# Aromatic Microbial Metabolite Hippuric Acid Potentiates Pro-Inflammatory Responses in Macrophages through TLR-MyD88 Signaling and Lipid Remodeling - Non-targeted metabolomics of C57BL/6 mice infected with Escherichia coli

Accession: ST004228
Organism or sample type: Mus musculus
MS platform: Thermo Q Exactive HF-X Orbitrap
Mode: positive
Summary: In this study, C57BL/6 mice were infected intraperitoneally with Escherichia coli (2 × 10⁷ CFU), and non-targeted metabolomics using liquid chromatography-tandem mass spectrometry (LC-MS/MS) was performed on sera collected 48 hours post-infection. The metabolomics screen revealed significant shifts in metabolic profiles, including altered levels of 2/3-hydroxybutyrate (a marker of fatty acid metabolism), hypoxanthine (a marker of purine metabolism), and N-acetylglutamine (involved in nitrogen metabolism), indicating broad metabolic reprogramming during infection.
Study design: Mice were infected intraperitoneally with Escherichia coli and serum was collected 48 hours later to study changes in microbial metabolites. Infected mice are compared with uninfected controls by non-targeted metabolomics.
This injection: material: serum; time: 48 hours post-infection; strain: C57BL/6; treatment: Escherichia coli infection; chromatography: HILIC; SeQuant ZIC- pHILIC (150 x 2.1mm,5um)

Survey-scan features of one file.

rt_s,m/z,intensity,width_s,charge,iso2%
468,171.1555,1.2e6,8,-,-
468,160.1294,1.2e6,6,-,-
468,162.1064,1.1e6,13,-,-
468,247.0582,5.9e5,9,-,-
468,249.1854,5.5e5,20,-,-
468,536.1664,5.0e5,31,-,-
468,173.1370,3.1e5,27,-,-
468,147.0557,2.8e5,24,-,-
469,419.1391,2.9e6,10,1,-
469,162.1248,1.5e6,12,-,-
469,171.1823,1.4e6,13,-,-
469,171.1864,1.2e6,11,-,-
469,223.0970,1.1e6,159,-,-
469,162.1205,1.0e6,6,-,-
469,212.1032,1.0e6,20,-,-
469,121.0652,9.0e5,15,-,-
469,171.1775,8.3e5,4,-,-
469,162.0999,8.0e5,13,-,-
469,59.0731,6.2e5,9,-,-
469,228.1963,5.0e5,13,-,-
469,127.0754,4.8e5,6,-,-
469,212.1131,4.1e5,36,-,-
469,105.0339,2.7e5,22,-,-
470,145.1000,5.4e6,4,-,-
470,118.0655,7.9e5,13,-,-
470,161.1308,7.3e5,10,-,-
470,314.1472,7.1e5,179,-,-
470,172.0972,5.7e5,3,-,-
470,163.1194,5.2e5,9,-,-
470,280.1629,5.0e5,55,-,-
470,375.1492,4.6e5,11,-,-
470,252.0905,3.8e5,10,-,-
470,182.0613,3.1e5,9,-,-
470,59.0725,2.9e5,18,-,-
470,236.0735,2.8e5,44,-,-
471,161.0925,3.0e6,10,-,-
471,182.0767,9.6e5,7,-,-
471,393.1697,8.0e5,11,-,-
471,182.0774,7.8e5,10,-,-
471,363.1557,5.7e5,7,-,-
